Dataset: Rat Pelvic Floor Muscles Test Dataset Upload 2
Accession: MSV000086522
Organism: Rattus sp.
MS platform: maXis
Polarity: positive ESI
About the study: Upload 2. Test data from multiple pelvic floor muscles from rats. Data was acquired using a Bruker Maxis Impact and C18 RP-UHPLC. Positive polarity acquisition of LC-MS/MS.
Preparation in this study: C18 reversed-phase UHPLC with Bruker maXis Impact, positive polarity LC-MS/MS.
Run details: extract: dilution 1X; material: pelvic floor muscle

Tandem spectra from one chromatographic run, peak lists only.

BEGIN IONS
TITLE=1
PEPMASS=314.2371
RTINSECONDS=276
84.0822 49
85.0301 999
86.0339 56
105.0350 291
135.1170 81
144.1039 114
149.0612 903
150.0661 124
255.1618 129
314.2364 253
END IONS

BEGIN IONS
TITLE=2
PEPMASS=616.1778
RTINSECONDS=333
123.0397 7
195.0870 21
498.1522 13
540.0069 7
555.1682 22
557.1638 319
558.1675 121
559.1722 20
614.1815 66
616.1781 999
END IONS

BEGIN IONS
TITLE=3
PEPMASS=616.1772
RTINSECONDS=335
195.0859 9
498.1519 13
499.1497 8
555.1689 22
557.1641 344
558.1667 142
559.1709 22
614.1828 65
616.1774 999
END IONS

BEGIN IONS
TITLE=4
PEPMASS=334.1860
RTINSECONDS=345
105.0329 142
109.0644 67
121.0981 60
123.0796 210
149.0588 999
150.0591 115
151.0711 52
END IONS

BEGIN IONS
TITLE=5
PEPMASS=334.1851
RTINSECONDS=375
97.0650 118
105.0325 388
109.0624 109
111.0382 52
123.0796 163
125.0933 55
149.0583 999
150.0636 109
169.0861 143
277.1382 52
END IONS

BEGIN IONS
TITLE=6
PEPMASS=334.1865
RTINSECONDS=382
97.0621 96
105.0336 224
106.0364 58
111.0813 49
123.0814 50
131.0697 91
149.0578 999
150.0639 112
169.0831 59
END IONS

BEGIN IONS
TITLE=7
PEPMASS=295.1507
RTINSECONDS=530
60.0473 680
95.0863 468
109.0987 536
123.0782 999
123.1181 568
135.0786 494
137.0937 733
179.0659 654
181.0821 775
293.1338 755
END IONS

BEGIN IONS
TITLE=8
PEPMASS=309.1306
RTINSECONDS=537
60.0475 661
97.0645 501
116.1085 460
121.1009 539
123.0797 999
158.9942 535
179.0673 646
235.1282 457
307.1505 861
309.1317 720
END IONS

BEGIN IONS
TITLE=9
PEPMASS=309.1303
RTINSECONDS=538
81.0707 390
123.0406 371
125.0939 452
130.1206 410
181.0813 651
193.0823 432
218.8694 444
251.0900 371
307.1510 999
309.1317 819
END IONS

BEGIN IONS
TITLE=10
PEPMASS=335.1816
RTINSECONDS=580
83.0850 732
109.1009 700
123.0414 475
123.0791 850
137.0967 871
193.0841 510
277.1375 801
279.1536 614
333.1968 572
335.1806 999
END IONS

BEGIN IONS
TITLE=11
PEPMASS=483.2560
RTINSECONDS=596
123.0411 999
179.1014 252
181.0819 272
193.0822 379
195.0867 565
209.0775 346
223.0925 303
237.1063 411
255.1174 340
295.1475 260
END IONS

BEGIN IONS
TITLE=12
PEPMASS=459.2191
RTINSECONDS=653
121.0623 285
123.0405 999
137.0568 621
181.0806 295
183.0608 551
195.0954 279
197.0802 345
255.1179 757
269.1325 388
329.1562 272
END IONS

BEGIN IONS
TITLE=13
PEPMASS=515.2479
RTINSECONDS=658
121.0617 390
123.0409 999
137.0558 503
181.0825 438
195.0937 563
197.0775 548
209.0767 500
237.1079 524
255.1183 788
267.1208 461
END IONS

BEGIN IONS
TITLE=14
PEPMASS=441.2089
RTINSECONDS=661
121.0617 487
123.0407 999
137.0574 545
179.1035 377
181.0817 748
223.0929 420
237.1103 539
251.1234 375
255.1203 418
439.2271 386
END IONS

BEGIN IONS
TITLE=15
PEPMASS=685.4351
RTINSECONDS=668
123.0403 28
137.0571 24
181.0823 25
195.0947 27
197.0770 24
209.0781 27
237.1076 24
255.1160 28
683.5953 21
685.4361 999
END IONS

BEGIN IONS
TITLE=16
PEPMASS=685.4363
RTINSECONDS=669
123.0407 22
137.0571 12
195.0943 11
197.0773 12
209.0776 11
237.1082 13
255.1188 14
329.1559 12
683.5977 16
685.4360 999
END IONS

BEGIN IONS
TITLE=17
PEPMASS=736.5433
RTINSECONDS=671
74.0971 999
123.0403 101
137.0561 110
181.0825 86
197.0763 96
209.0776 75
211.0945 104
255.1206 100
329.1544 89
341.1586 70
END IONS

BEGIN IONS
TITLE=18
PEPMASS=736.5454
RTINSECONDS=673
74.0972 999
123.0403 245
137.0560 173
181.0840 236
195.0945 141
197.0752 194
209.0757 214
211.0904 178
253.1016 141
255.1185 290
END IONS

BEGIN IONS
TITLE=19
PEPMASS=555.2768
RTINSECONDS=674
123.0407 999
137.0559 430
179.0644 360
181.0820 540
193.0815 419
195.0922 524
209.0766 374
237.1091 428
295.1474 372
311.1459 380
END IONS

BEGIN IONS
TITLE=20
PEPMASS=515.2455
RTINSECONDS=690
123.0406 999
137.0556 505
181.0821 613
183.0605 343
195.0966 411
197.0775 326
209.0772 498
237.1075 366
251.1225 294
255.1190 564
END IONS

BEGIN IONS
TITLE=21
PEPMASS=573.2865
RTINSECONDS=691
123.0399 999
137.0561 478
181.0806 599
183.0626 400
195.0965 470
197.0759 431
223.0934 354
237.1063 324
255.1187 602
329.1566 503
END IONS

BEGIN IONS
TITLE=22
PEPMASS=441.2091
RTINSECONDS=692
121.0608 363
123.0404 999
181.0840 430
195.0973 340
197.0766 339
209.0774 448
237.1083 440
237.1445 332
251.1212 306
255.1207 374
END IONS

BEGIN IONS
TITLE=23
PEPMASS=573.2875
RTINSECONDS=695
123.0408 999
137.0563 436
181.0820 505
183.0610 343
195.0965 326
197.0774 492
209.0761 265
237.1096 383
255.1205 529
329.1543 301
END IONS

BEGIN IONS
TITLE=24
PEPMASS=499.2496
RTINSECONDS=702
123.0401 999
137.0560 345
181.0808 656
195.0946 375
197.0753 301
209.0766 412
223.0907 285
237.1082 383
255.1184 286
295.1479 283
END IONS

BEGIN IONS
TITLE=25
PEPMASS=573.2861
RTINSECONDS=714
123.0400 999
137.0560 429
181.0826 710
183.0608 295
195.0977 378
197.0770 397
209.0776 367
237.1075 328
253.1377 263
255.1203 408
END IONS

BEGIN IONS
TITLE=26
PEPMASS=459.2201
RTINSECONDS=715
74.0973 258
123.0402 999
137.0562 686
179.0670 365
181.0834 523
183.0619 415
195.0977 301
197.0793 353
255.1171 563
269.1337 398
END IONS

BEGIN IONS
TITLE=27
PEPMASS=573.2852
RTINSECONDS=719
123.0403 999
181.0824 739
195.0962 412
197.0760 480
209.0772 332
223.0914 302
237.1091 313
239.1228 248
255.1189 359
329.1543 330
END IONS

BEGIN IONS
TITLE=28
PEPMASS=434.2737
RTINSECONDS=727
74.0966 999
109.0990 47
123.0414 60
137.0572 40
184.8878 235
321.1214 63
367.1700 52
END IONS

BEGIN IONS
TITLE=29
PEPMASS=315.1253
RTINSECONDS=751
105.0343 300
149.0608 999
150.0621 124
172.9880 179
187.0149 77
191.0038 94
208.8846 140
218.8703 74
226.8931 82
236.8831 86
END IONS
